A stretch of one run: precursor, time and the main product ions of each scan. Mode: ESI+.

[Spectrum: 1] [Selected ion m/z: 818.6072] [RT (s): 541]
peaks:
(818.6072,789); (816.6033,862); (815.6263,47); (800.5965,42); (799.5942,166); (798.5921,230); (763.5168,27); (762.5472,24); (761.5394,83); (760.5379,490);
(759.5332,999); (757.5141,51); (687.4794,59); (637.5435,42); (636.5391,175); (635.5381,313); (614.5597,60); (613.5551,127); (185.0523,22); (184.0515,552);
(146.9554,270); (132.0737,76); (127.1182,24); (104.0746,202); (86.0610,88)
$$$$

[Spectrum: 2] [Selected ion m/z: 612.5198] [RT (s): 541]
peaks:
(612.5193,999); (610.5048,33); (609.4167,13); (357.1926,11); (356.2694,22); (355.1787,24); (298.1965,46); (297.1931,250); (295.1773,11); (275.2429,10);
(257.2320,44); (239.2206,36); (196.1560,13); (195.1527,67); (178.1450,14); (177.1412,65); (171.0415,10); (153.1396,10); (144.0760,45); (135.0888,13);
(123.0883,9); (121.0717,14); (111.0855,15); (109.0700,17); (97.0683,20); (95.0524,24); (84.9934,187); (81.0338,18)
$$$$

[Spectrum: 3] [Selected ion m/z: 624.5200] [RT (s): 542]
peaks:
(624.5199,454); (622.0282,999); (558.0156,44); (540.0031,124); (477.9842,47); (475.9889,29); (455.9829,21); (393.9624,26); (309.1934,21); (262.2372,22);
(207.1544,59); (189.1423,27); (165.1398,51); (84.9932,30)
$$$$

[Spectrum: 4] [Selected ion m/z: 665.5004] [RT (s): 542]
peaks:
(665.5001,999); (663.4539,46); (662.4885,20); (662.4581,23); (647.4824,19); (622.0325,19); (560.4949,58); (559.4869,319); (558.4834,808); (542.4826,43);
(541.4765,318); (540.4730,838); (539.5186,52); (538.5159,124); (518.4858,21); (501.4754,21); (500.4787,24); (359.2111,35); (343.2168,22); (327.2179,42);
(300.2768,31); (262.2370,19); (175.0883,21); (165.9977,26); (147.9873,910); (129.9747,166); (119.0556,19); (101.9387,31)
$$$$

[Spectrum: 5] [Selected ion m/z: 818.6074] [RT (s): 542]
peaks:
(818.6074,825); (816.6033,810); (815.6323,42); (800.5964,42); (799.5916,133); (798.5927,220); (763.5139,37); (762.5350,27); (761.5432,129); (760.5374,474);
(759.5334,999); (757.5179,43); (688.4926,21); (687.4795,50); (637.5417,32); (636.5427,151); (635.5392,294); (615.5587,33); (614.5588,103); (613.5551,121);
(185.0565,35); (184.0511,512); (146.9558,269); (132.0745,66); (104.0748,149); (86.0617,92); (85.0666,57)
$$$$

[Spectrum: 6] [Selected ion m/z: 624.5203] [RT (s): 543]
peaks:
(624.5200,471); (622.0289,999); (558.0146,46); (540.0037,112); (477.9844,44); (475.9892,29); (393.9625,32); (309.1938,24); (207.1543,62); (189.1421,25);
(165.1402,53); (109.0706,23); (84.9938,33)
$$$$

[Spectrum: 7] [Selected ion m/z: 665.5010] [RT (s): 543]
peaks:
(665.4992,925); (663.4660,50); (662.4709,35); (560.4914,79); (559.4872,450); (558.4838,999); (542.4787,75); (541.4766,419); (540.4733,888); (539.5229,43);
(538.5140,128); (518.4888,27); (500.4808,32); (359.2050,25); (349.2650,20); (327.2169,29); (285.2067,22); (282.2632,20); (175.0893,35); (148.9916,27);
(147.9873,884); (129.9750,205); (121.0710,35); (105.0374,27); (101.9379,23)
$$$$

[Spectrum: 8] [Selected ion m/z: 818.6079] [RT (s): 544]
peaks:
(818.6071,626); (816.6002,681); (815.5964,48); (800.5981,36); (799.5923,103); (798.5939,185); (764.5195,21); (763.5143,35); (762.5417,31); (761.5381,84);
(760.5356,436); (759.5330,999); (757.5105,31); (687.4778,33); (637.5421,25); (636.5427,141); (635.5394,251); (614.5624,69); (613.5569,102); (184.0507,418);
(146.9555,214); (132.0745,47); (104.0754,110); (99.0835,22); (86.0613,64); (85.0673,26)
$$$$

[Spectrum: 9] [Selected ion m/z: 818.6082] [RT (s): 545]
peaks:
(818.6077,798); (816.6019,770); (815.5884,75); (814.5937,21); (800.5905,32); (799.5988,98); (798.5928,220); (763.5284,28); (762.5363,26); (761.5394,130);
(760.5353,545); (759.5335,999); (758.5217,33); (757.5185,53); (687.4837,52); (637.5480,23); (636.5431,141); (635.5386,310); (614.5582,88); (613.5546,144);
(184.0514,490); (146.9554,357); (133.0764,25); (132.0744,55); (113.1019,20); (104.0755,165); (86.0620,89); (85.0651,36)
$$$$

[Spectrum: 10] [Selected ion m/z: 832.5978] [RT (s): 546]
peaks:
(832.5969,999); (830.6289,186); (829.6467,384); (829.5493,89); (828.6389,167); (815.5928,105); (814.5869,129); (789.5670,78); (746.5192,104); (708.4977,121);
(707.4926,500); (706.4915,845); (667.4562,185); (666.4603,641); (665.4976,448); (625.4570,239); (624.4461,337); (584.4103,103); (545.3917,78); (544.3805,152);
(540.4722,162); (472.3611,114); (418.2375,75); (348.1531,123); (276.1312,104); (184.0518,624); (132.0747,303); (104.0745,365)
$$$$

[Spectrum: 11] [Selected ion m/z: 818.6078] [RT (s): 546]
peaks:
(818.6082,867); (816.6033,891); (815.5941,108); (800.5950,57); (799.5963,122); (798.5930,227); (763.5212,30); (762.5529,25); (761.5394,118); (760.5364,489);
(759.5332,999); (758.5206,26); (757.5188,43); (687.4825,24); (637.5428,35); (636.5407,153); (635.5382,310); (615.5621,24); (614.5601,77); (613.5543,129);
(185.0555,32); (184.0515,582); (146.9556,322); (133.0762,25); (132.0742,96); (104.0752,240); (86.0622,121); (85.0651,36)
$$$$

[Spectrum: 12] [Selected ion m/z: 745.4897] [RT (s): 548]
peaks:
(745.4892,999); (495.2860,23); (494.2781,57); (493.2739,215); (309.2291,19); (185.0542,65); (184.0515,892)
$$$$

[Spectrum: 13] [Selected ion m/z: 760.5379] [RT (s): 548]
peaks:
(760.5362,999); (758.6507,8); (758.5677,20); (758.4924,9); (757.5762,20); (757.5132,11); (705.4669,7); (698.4821,5); (598.4833,23); (518.4928,7);
(508.2801,5); (480.2957,7); (349.1872,8); (347.2629,7); (346.2659,19); (341.2064,6); (338.3334,5); (237.0898,6); (185.0556,13); (184.0518,196);
(86.0615,5)
$$$$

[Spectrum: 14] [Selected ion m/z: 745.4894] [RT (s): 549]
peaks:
(745.4898,273); (493.2725,60); (185.0552,60); (184.0513,999); (124.9707,26)
$$$$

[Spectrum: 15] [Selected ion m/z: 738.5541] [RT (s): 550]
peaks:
(736.4825,87); (735.4976,85); (680.4725,76); (679.4694,150); (614.5588,84); (613.5548,261); (558.4844,147); (540.4773,95); (533.4849,63); (522.4564,65);
(457.1172,135); (425.0886,109); (394.3255,49); (376.3109,131); (362.2715,52); (361.2630,262); (280.2505,226); (278.2301,101); (261.2274,55); (260.2218,414);
(243.1925,137); (185.0525,61); (184.0516,999); (182.0363,73); (131.0568,51); (123.0879,77); (121.0713,50); (109.0695,49)
$$$$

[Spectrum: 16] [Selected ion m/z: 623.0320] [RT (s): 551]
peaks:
(623.0324,999); (558.0146,347); (541.0074,108); (540.0035,853); (478.9858,39); (477.9849,333); (475.9906,181); (457.9768,65); (455.9829,190); (415.9682,109);
(413.9706,130); (393.9630,177); (353.9452,44); (351.9508,77); (341.1990,48); (333.9409,66); (331.9426,104); (325.2026,66); (309.1942,44); (291.9265,40);
(289.9319,70); (269.9211,48); (262.2383,53); (207.1547,87); (189.1431,52); (165.1391,66); (84.9934,47)
$$$$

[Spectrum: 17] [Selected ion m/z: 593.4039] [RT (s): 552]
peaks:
(593.4039,999); (591.3893,982); (590.4517,39); (534.3853,68); (533.3796,201); (529.4449,35); (528.4396,70); (481.2685,94); (480.2657,39); (479.2584,183);
(477.3176,37); (465.2937,40); (421.2500,88); (418.2225,35); (367.1294,35); (341.2000,135); (339.1831,202); (337.1675,51); (307.1037,30); (213.0566,322);
(211.0419,50); (199.1263,39); (195.0446,88); (167.0463,39); (159.0921,38); (149.0345,45); (133.0726,29); (95.0529,29)
$$$$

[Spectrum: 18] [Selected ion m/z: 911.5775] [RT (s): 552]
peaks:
(911.5761,999); (909.7544,25); (909.7045,15); (909.5847,46); (908.7754,17); (908.7277,19); (908.5967,21); (892.6368,16); (796.6241,15); (746.4969,28);
(745.4914,50); (687.4859,23); (660.3698,18); (659.3607,59); (655.3239,16); (635.2018,15); (595.4361,19); (516.2691,15); (515.2528,27); (510.3871,16);
(355.1781,14); (303.9733,21); (295.1484,13); (207.9791,22); (184.0515,100); (133.0734,15); (132.0740,25); (104.0758,114)
$$$$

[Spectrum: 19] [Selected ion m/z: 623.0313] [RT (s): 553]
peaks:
(623.0320,999); (621.4145,40); (620.4568,39); (558.0132,311); (541.0053,97); (540.0034,937); (478.9806,39); (477.9850,414); (475.9901,191); (457.9784,75);
(455.9823,186); (415.9655,119); (413.9688,140); (395.9585,50); (393.9637,196); (373.9543,42); (353.9466,47); (351.9503,72); (331.9426,128); (329.9473,50);
(325.2016,231); (291.9248,42); (290.9133,40); (289.9283,68); (287.9324,37); (207.1545,83); (165.1416,52); (84.9935,49)
$$$$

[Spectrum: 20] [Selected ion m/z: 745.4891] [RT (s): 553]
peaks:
(745.4889,745); (498.3087,43); (497.3038,104); (489.2422,37); (185.0545,63); (184.0512,999)
$$$$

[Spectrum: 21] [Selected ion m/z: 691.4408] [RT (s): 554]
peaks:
(691.4404,999); (689.4841,138); (688.4789,288); (687.4847,13); (657.4207,26); (633.4291,14); (632.4207,42); (631.4186,112); (628.4521,18); (580.3296,19);
(579.3118,52); (577.3538,14); (576.3539,26); (519.2919,68); (432.2434,13); (407.1576,16); (371.1693,13); (368.2466,21); (355.1783,13); (325.1517,48);
(269.0876,69); (252.0780,52); (251.0759,274); (233.0644,57); (223.0798,26); (205.0657,78); (161.0706,13); (133.0731,13)
$$$$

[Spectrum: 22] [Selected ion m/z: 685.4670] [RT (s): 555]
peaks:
(685.4660,999); (683.6011,12); (683.4877,6); (682.6025,20); (657.4137,12); (628.4531,10); (627.4581,7); (626.4494,24); (625.4431,49); (576.3521,6);
(430.2249,25); (429.2184,79); (388.2121,6); (387.2055,22); (371.2056,9); (371.1695,7); (370.1989,33); (369.1942,173); (343.1789,7); (329.2003,15);
(308.1382,8); (297.1686,11); (279.1607,7); (251.0749,10); (213.1077,8); (187.0900,7); (175.0896,7); (169.0781,6)
$$$$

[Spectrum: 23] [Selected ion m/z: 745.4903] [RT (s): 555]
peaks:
(745.4888,257); (742.5739,23); (497.3062,58); (185.0547,54); (184.0515,999)
$$$$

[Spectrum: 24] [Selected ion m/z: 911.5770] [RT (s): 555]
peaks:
(911.5755,999); (749.5195,10); (661.3692,6); (660.3680,23); (659.3613,62); (656.3301,9); (655.3310,25); (314.2648,7); (313.2625,10); (184.0516,6);
(132.0736,5); (104.0756,6)
$$$$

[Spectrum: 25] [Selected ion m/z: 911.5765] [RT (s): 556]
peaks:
(911.5767,999); (750.5175,6); (749.5162,11); (661.3666,6); (660.3677,27); (659.3631,75); (656.3387,14); (655.3348,28); (619.2937,7); (581.2375,6);
(563.2235,7); (527.2989,17); (471.2333,19); (415.1689,17); (347.0834,7); (313.2595,7); (259.1525,6); (184.0510,12); (104.0749,10)
$$$$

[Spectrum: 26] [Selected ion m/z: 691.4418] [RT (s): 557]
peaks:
(691.4409,999); (689.4818,151); (688.4781,307); (633.4352,19); (632.4295,67); (631.4188,153); (629.4618,29); (628.4557,47); (579.3119,53); (576.3491,17);
(572.3858,18); (571.3956,26); (519.2900,45); (516.3289,25); (459.2664,23); (401.2250,41); (325.1548,46); (308.1399,34); (307.1429,24); (270.0900,42);
(269.0872,256); (252.0782,35); (251.0757,304); (233.0637,83); (223.0777,37); (215.0515,17); (205.0646,63); (187.0534,37)
$$$$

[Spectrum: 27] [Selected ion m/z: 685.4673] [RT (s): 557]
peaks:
(685.4666,999); (683.5984,46); (683.4505,30); (682.5981,120); (682.5204,27); (629.4603,52); (628.4562,121); (626.4418,36); (625.4418,54); (576.3459,36);
(574.3317,23); (516.3268,47); (432.2419,21); (430.2186,19); (429.2206,96); (404.1955,20); (401.2223,50); (385.1938,22); (371.2035,24); (370.1991,43);
(369.1949,184); (368.2492,22); (325.1503,20); (308.1383,81); (269.0869,73); (251.0753,63); (205.0672,28); (175.0905,24)
$$$$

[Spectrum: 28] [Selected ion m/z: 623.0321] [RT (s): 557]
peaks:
(623.0319,999); (558.0151,275); (541.0056,89); (540.0039,883); (478.9854,38); (477.9861,344); (475.9897,181); (457.9722,55); (455.9822,185); (415.9659,109);
(413.9698,107); (393.9620,150); (373.9537,39); (353.9487,42); (351.9504,62); (331.9438,52); (291.9256,39); (289.9307,62)
$$$$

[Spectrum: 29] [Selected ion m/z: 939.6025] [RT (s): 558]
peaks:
(939.6030,999); (937.5879,14); (681.5798,7); (661.4092,7); (528.3016,8); (527.2966,7); (416.1707,5); (415.1707,6)
$$$$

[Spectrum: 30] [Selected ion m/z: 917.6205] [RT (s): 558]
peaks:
(732.4222,94); (731.4168,172); (694.3687,60); (693.3658,129); (676.3554,91); (675.3546,205); (639.4269,56); (638.3048,90); (637.3007,236); (620.2938,74);
(619.2908,197); (583.3616,85); (582.2411,121); (581.2371,356); (564.2280,82); (563.2258,240); (529.3058,59); (528.3018,335); (527.2977,999); (473.2397,42);
(472.2370,272); (471.2336,880); (417.1737,36); (416.1722,252); (415.1685,940); (259.1541,106); (219.1555,74); (163.0874,36)
$$$$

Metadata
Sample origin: Sarcophyton glaucum
Acquired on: maXis
Preparation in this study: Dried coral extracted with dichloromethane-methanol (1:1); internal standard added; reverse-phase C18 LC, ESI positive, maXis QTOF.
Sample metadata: genotype: clade D; latitude and longitude as deposited: 7.21 N, 134.38 E; method: C18 reverse phase, ESI positive, maXis; extract: dichloromethane-methanol (1:1); material: soft coral tissue, dried
Project: Sarcophyton coral samples from Palau
